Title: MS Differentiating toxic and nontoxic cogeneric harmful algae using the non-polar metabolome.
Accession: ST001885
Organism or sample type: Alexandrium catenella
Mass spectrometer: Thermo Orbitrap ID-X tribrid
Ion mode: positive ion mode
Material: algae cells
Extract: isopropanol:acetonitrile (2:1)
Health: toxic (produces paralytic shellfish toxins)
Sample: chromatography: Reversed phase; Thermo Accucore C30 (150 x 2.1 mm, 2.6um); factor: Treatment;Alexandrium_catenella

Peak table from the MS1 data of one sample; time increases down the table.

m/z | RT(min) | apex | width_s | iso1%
478.389 | 4.40 | 1.5e6 | 17 | -
757.552 | 4.40 | 1.4e6 | 5 | 43
800.588 | 4.40 | 8.6e5 | 5 | 48
935.553 | 4.40 | 5.9e5 | 5 | 55
713.514 | 4.40 | 4.8e5 | 4 | 57
385.274 | 4.40 | 4.7e5 | 4 | 29
436.342 | 4.41 | 1.5e6 | 29 | -
792.590 | 4.41 | 1.2e6 | 5 | 60
894.682 | 4.41 | 7.7e5 | 4 | 57
545.456 | 4.41 | 6.1e5 | 2 | -
726.600 | 4.41 | 4.3e5 | 6 | 52
592.650 | 4.42 | 1.4e6 | 4 | 41
1297.955 | 4.42 | 8.5e5 | 4 | 79
492.405 | 4.42 | 7.3e5 | 29 | -
416.373 | 4.42 | 5.6e5 | 31 | 42
608.525 | 4.43 | 1.4e6 | 6 | 34
563.467 | 4.43 | 8.8e5 | 6 | -
582.500 | 4.43 | 7.9e5 | 6 | 16
677.619 | 4.43 | 6.4e5 | 4 | 42
1002.739 | 4.43 | 6.3e5 | 4 | 73
932.661 | 4.43 | 6.2e5 | 7 | 60
479.392 | 4.43 | 4.9e5 | 14 | 21
960.692 | 4.43 | 4.7e5 | 4 | 63
1325.003 | 4.43 | 4.5e5 | 4 | 91
635.572 | 4.44 | 8.9e5 | 4 | 49
656.540 | 4.44 | 7.5e5 | 4 | 48
965.600 | 4.44 | 7.3e5 | 9 | -
540.535 | 4.44 | 4.5e5 | 6 | 46
691.635 | 4.44 | 4.5e5 | 3 | 43
569.435 | 4.45 | 2.8e6 | 5 | 49
1147.909 | 4.45 | 1.2e6 | 5 | 86
1106.823 | 4.45 | 5.1e5 | 4 | 82
670.556 | 4.45 | 4.8e5 | 4 | 63
1174.956 | 4.45 | 8.2e5 | 5 | 86
578.536 | 4.45 | 5.5e5 | 6 | 42
786.573 | 4.45 | 4.6e5 | 4 | 46
749.533 | 4.46 | 1.6e6 | 5 | 51
1181.025 | 4.46 | 8.1e5 | 2 | 22
1180.021 | 4.46 | 6.5e5 | 3 | -
577.519 | 4.47 | 1.8e6 | 5 | 45
494.566 | 4.47 | 5.8e5 | 4 | 39
612.496 | 4.48 | 4.1e6 | 5 | 41
825.549 | 4.48 | 2.8e6 | 3 | 48
771.573 | 4.48 | 1.8e6 | 4 | 65
788.589 | 4.48 | 9.8e5 | 6 | 53
692.559 | 4.48 | 9.4e5 | 3 | 45
819.513 | 4.48 | 4.1e5 | 4 | 42
603.535 | 4.49 | 3.1e6 | 4 | 42
797.530 | 4.49 | 2.7e6 | 3 | 44
775.549 | 4.49 | 2.6e6 | 5 | 47
771.515 | 4.49 | 1.1e6 | 4 | 49
656.525 | 4.49 | 9.0e5 | 3 | -
638.583 | 4.49 | 5.3e5 | 5 | -
338.342 | 4.49 | 4.4e5 | 10 | 29
800.604 | 4.50 | 4.0e6 | 5 | 46
1098.714 | 4.50 | 2.7e6 | 5 | 61
851.564 | 4.50 | 2.3e6 | 3 | 54
615.507 | 4.50 | 6.2e5 | 4 | -
1204.751 | 4.50 | 5.9e5 | 4 | 57
907.558 | 4.50 | 5.5e5 | 3 | 48
594.529 | 4.50 | 5.4e5 | 4 | -
1099.674 | 4.50 | 4.8e5 | 4 | 75
590.476 | 4.51 | 1.1e6 | 3 | 43
668.525 | 4.51 | 6.4e5 | 4 | 47
1224.972 | 4.51 | 4.5e5 | 3 | 96
609.449 | 4.52 | 3.0e6 | 4 | 41
369.352 | 4.52 | 1.1e6 | 6 | 30
569.456 | 4.52 | 4.6e5 | 4 | 36
922.677 | 4.52 | 4.3e5 | 5 | 50
944.719 | 4.52 | 4.1e5 | 6 | 43
568.494 | 4.53 | 4.3e6 | 6 | 37
651.439 | 4.53 | 1.7e6 | 6 | 41
1221.924 | 4.53 | 1.5e6 | 4 | 77
657.520 | 4.53 | 7.5e5 | 7 | 56
682.541 | 4.53 | 4.3e5 | 5 | 56
613.483 | 4.54 | 3.8e6 | 5 | 40
1247.940 | 4.54 | 3.5e6 | 6 | 79
850.617 | 4.54 | 3.3e6 | 4 | 53
285.242 | 4.54 | 2.4e6 | 4 | 27
595.472 | 4.54 | 1.8e6 | 3 | 46
854.650 | 4.54 | 6.5e5 | 4 | 58
173.448 | 4.54 | 5.6e5 | 7 | -
725.518 | 4.54 | 5.4e5 | 5 | 47
966.603 | 4.54 | 4.5e5 | 12 | -
587.467 | 4.54 | 4.5e5 | 3 | 44
864.587 | 4.54 | 4.4e5 | 4 | 83
311.237 | 4.54 | 4.2e5 | 4 | -
720.562 | 4.55 | 2.8e6 | 3 | 45
1060.802 | 4.55 | 1.0e6 | 5 | 58
1463.093 | 4.55 | 5.2e5 | 4 | 104
391.284 | 4.56 | 2.4e6 | 45 | 23
660.577 | 4.56 | 4.9e5 | 4 | -
1072.308 | 4.56 | 4.8e5 | 3 | 74
371.316 | 4.57 | 8.7e5 | 48 | -
691.523 | 4.57 | 4.9e5 | 5 | 53
703.452 | 4.57 | 4.2e5 | 8 | 52
424.451 | 4.58 | 3.2e6 | 6 | 32
756.599 | 4.58 | 2.0e6 | 5 | 49
431.384 | 4.58 | 4.2e5 | 10 | -
737.622 | 4.58 | 4.1e5 | 3 | -
